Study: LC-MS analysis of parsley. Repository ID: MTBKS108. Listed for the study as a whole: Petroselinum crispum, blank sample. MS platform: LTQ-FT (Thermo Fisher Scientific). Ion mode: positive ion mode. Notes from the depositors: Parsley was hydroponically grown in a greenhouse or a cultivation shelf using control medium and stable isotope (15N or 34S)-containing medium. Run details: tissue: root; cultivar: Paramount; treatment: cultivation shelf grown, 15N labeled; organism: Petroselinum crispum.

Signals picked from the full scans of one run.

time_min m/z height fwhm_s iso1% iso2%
50.60 313.1257 3.0e4 255 - -
50.67 801.1878 1.3e5 20 - -
50.67 677.2788 1.1e5 18 39 -
50.67 749.2622 4.6e4 13 - -
50.67 789.2915 3.0e4 10 - -
50.67 519.5904 2.1e4 54 - -
50.72 763.2427 1.6e5 22 43 -
50.72 367.1384 1.3e5 15 - -
50.72 659.2539 1.2e5 15 31 -
50.72 551.1738 7.6e4 18 - -
50.72 519.2133 4.8e4 88 - -
50.72 569.2008 3.7e4 8 - -
50.72 562.0732 3.5e4 289 - -
50.72 765.2601 3.0e4 16 - -
50.72 261.0862 2.9e4 127 - -
50.76 656.2317 8.4e4 33 - -
50.76 681.2678 6.7e4 19 - -
50.76 1323.4377 6.6e4 33 - -
50.76 670.2256 6.1e4 33 - -
50.76 964.8279 5.1e4 209 - -
50.76 709.1831 2.9e4 34 - -
50.76 518.0872 2.1e4 77 - -
50.80 623.2127 1.4e5 33 38 -
50.80 693.2198 4.4e4 33 - -
50.80 516.9736 3.4e4 211 - -
50.85 699.2976 1.0e5 14 - -
50.85 777.1874 8.2e4 15 - -
50.85 431.1571 5.0e4 21 - -
50.85 774.7727 4.7e4 30 - -
50.85 1124.1089 3.9e4 76 - -
50.85 653.3846 1.8e4 23 - -
50.85 819.2926 1.4e4 30 - -
50.85 131.0467 1.3e4 29 - -
50.91 857.2991 1.5e5 37 50 -
50.91 439.6637 1.3e5 21 - -
50.91 878.3195 1.2e5 40 - -
50.91 910.3483 1.0e5 40 - -
50.91 886.3201 7.4e4 18 65 -
50.91 612.6468 2.7e4 23 - -
50.91 671.2367 2.6e4 22 - -
50.91 847.0680 2.4e4 72 - -
50.99 966.1124 2.1e4 31 - -
50.99 518.8376 2.1e4 93 - -
51.06 1323.4601 6.8e4 21 83 -
51.06 843.0971 4.1e4 60 - -
51.06 677.0214 3.1e4 200 - -
51.06 802.2844 2.7e4 18 - -
51.06 694.2083 2.7e4 23 - -
51.06 892.3074 2.5e4 29 - -
51.06 613.6963 2.1e4 41 - -
51.06 610.5645 1.9e4 18 - -
51.11 313.0916 1.0e5 33 - -
51.11 311.1275 9.0e4 37 - -
51.11 341.1378 6.3e4 30 - -
51.11 323.1272 5.2e4 18 - -
51.11 685.2123 3.7e4 22 - -
51.11 560.3216 3.2e4 148 - -
51.11 1127.6464 2.9e4 27 - -
51.11 859.2794 2.9e4 54 - -
51.11 846.0637 1.9e4 75 - -
51.16 461.1786 1.1e5 15 - -
51.16 925.3297 4.7e4 35 - -
51.21 476.1755 8.9e4 22 - -
51.21 481.1330 7.2e4 30 - -
51.21 675.7506 2.5e4 48 - -
51.28 589.1879 5.3e4 16 - -
51.28 459.1498 4.4e4 16 - -
51.28 566.1545 2.7e4 74 - -
51.36 847.2236 6.2e4 21 - -
51.36 589.2695 4.7e4 17 - -
51.43 615.2889 4.8e4 17 - -
51.43 521.0884 3.4e4 20 - -
51.50 715.2894 1.4e5 40 36 -
51.50 599.2536 7.3e4 17 - -
51.50 703.2321 3.8e4 17 - -
51.57 935.3164 1.2e5 19 - -
51.57 962.2463 3.1e4 40 - -
51.65 693.1659 9.0e4 20 31 -
51.65 681.1591 1.8e4 24 - -
51.74 599.0658 2.9e4 30 - -
51.74 612.6493 2.2e4 32 - -
51.74 673.2287 1.9e4 40 - -
51.74 131.0467 1.3e4 133 - -
51.92 425.0919 9.3e4 26 - -
52.00 437.2292 1.7e4 45 - -
52.09 959.6780 2.4e4 50 - -
52.09 577.1669 2.3e4 24 - -
52.09 518.4624 2.3e4 67 - -
52.09 909.3356 2.3e4 53 - -
52.09 563.8356 2.0e4 140 - -
52.16 879.3142 1.1e5 29 36 -
52.16 359.1567 7.1e4 19 - -
52.16 448.1603 6.6e4 34 41 -
52.16 789.2564 5.3e4 19 - -
52.16 520.7161 1.7e4 49 - -
52.23 531.2510 1.1e5 19 - -
52.23 855.1987 5.9e4 19 - -
52.23 673.2171 2.7e4 40 - -
52.23 747.0918 2.5e4 139 - -
52.23 612.6463 2.2e4 43 - -
52.23 199.0293 1.4e4 54 - -
52.23 519.1166 1.1e4 28 - -
52.31 477.1729 5.1e4 20 - -
52.31 438.6554 2.7e4 38 - -
52.49 875.3146 3.9e4 24 - -
52.49 876.3070 3.1e4 38 - -
52.49 911.3262 1.4e4 28 - -
52.56 775.2870 6.4e4 28 46 -
52.56 745.2804 5.3e4 37 - -
52.63 715.2762 6.3e4 29 - -
52.63 835.2606 4.3e4 23 - -
52.63 967.4146 2.8e4 23 - -
52.71 689.2452 8.1e4 28 36 -
52.79 490.1912 9.9e4 25 - -
52.79 495.1460 9.0e4 25 - -
52.79 511.1195 6.8e4 19 - -
52.79 605.1135 3.0e4 33 - -
52.79 878.2941 1.8e4 29 - -
52.87 569.2425 8.9e4 25 - -
53.05 485.2370 1.1e5 19 - -
53.05 207.1589 1.9e4 33 - -
53.05 846.0847 1.3e4 33 - -
53.12 1021.3182 9.8e4 20 - -
53.12 349.1550 2.3e4 34 - -
53.12 1127.6181 2.2e4 57 - -
53.19 635.1596 1.3e5 18 - -
53.19 603.2048 1.1e5 24 32 -
53.19 747.2765 1.0e5 14 - -
53.19 744.2775 8.5e4 23 - -
53.19 602.2067 5.9e4 18 - -
53.19 959.6788 2.4e4 34 - -
53.28 919.2612 1.2e5 23 - -
53.28 455.1682 1.2e5 41 52 -
53.28 909.3294 5.3e4 32 - -
53.28 555.2945 4.3e4 23 - -
53.28 673.2284 2.8e4 43 - -
53.28 962.2421 2.7e4 31 - -
53.28 454.6673 1.8e4 31 - -
53.28 566.1610 1.5e4 38 - -
53.35 873.2956 1.6e5 28 54 20
53.35 439.1549 1.3e5 68 - -
53.35 479.1537 5.4e4 27 - -
53.35 878.3059 3.2e4 47 - -
53.42 440.6614 1.2e4 23 - -
53.50 847.0622 1.3e4 42 - -
53.58 845.2632 6.8e4 19 50 -
53.58 605.1136 3.4e4 21 - -
53.58 561.1995 2.1e4 17 - -
53.64 815.2359 3.0e4 29 - -
53.64 998.4417 3.0e4 14 - -
53.64 677.0289 2.5e4 24 - -
53.64 747.3150 2.4e4 18 - -
53.64 610.5628 1.6e4 73 - -
53.64 518.0910 1.6e4 47 - -
53.69 607.7547 1.4e5 18 58 -
53.69 1038.5281 1.1e5 14 131 -
53.69 1249.5983 6.2e4 11 - -
53.69 633.3978 5.9e4 11 - -
53.69 483.1333 3.7e4 14 - -
53.69 614.7423 3.2e4 224 - -
53.69 673.2180 2.7e4 23 - -
53.69 967.4341 2.6e4 34 - -
53.69 747.0823 2.5e4 72 - -
53.69 518.8371 1.8e4 139 - -
53.69 196.0166 1.3e4 244 - -
53.74 795.4510 8.0e4 14 - -
53.74 975.5296 6.9e4 11 - -
53.74 579.2562 4.5e4 14 59 -
53.74 432.1647 3.3e4 18 - -
53.74 939.4837 3.1e4 14 - -
53.74 516.9708 2.9e4 15 - -
53.74 339.0917 2.9e4 14 - -
53.74 437.2294 1.8e4 48 - -
53.74 846.0695 1.6e4 35 - -
53.77 614.3132 4.8e4 23 - -
53.77 891.2917 1.9e4 51 - -
53.77 253.0857 1.3e4 149 - -
53.82 859.2775 4.5e4 28 44 -
53.88 967.4216 2.3e4 87 - -
53.97 517.7150 2.8e4 23 - -
53.97 959.6744 2.5e4 32 - -
53.97 613.6927 1.4e4 57 - -
54.06 847.0758 1.6e4 48 - -
54.25 651.2844 1.0e5 21 - -
54.25 469.2816 2.5e4 46 - -
54.25 407.2452 2.1e4 36 - -
54.25 566.1562 1.4e4 78 - -
54.25 131.0467 1.3e4 35 - -
54.34 731.2524 3.4e4 14 - -
54.34 581.2440 1.5e4 20 - -
54.41 516.9736 2.5e4 112 - -
54.41 744.2678 2.0e4 40 - -
54.49 777.3023 8.1e4 20 - -
54.49 843.0932 2.7e4 36 - -
54.49 978.3000 1.5e4 35 - -
54.49 455.2420 1.3e4 19 - -
54.58 1053.3722 2.2e4 35 - -
54.58 849.2985 2.2e4 46 - -
54.58 677.0213 1.8e4 40 - -
54.67 415.1182 1.4e5 31 - -
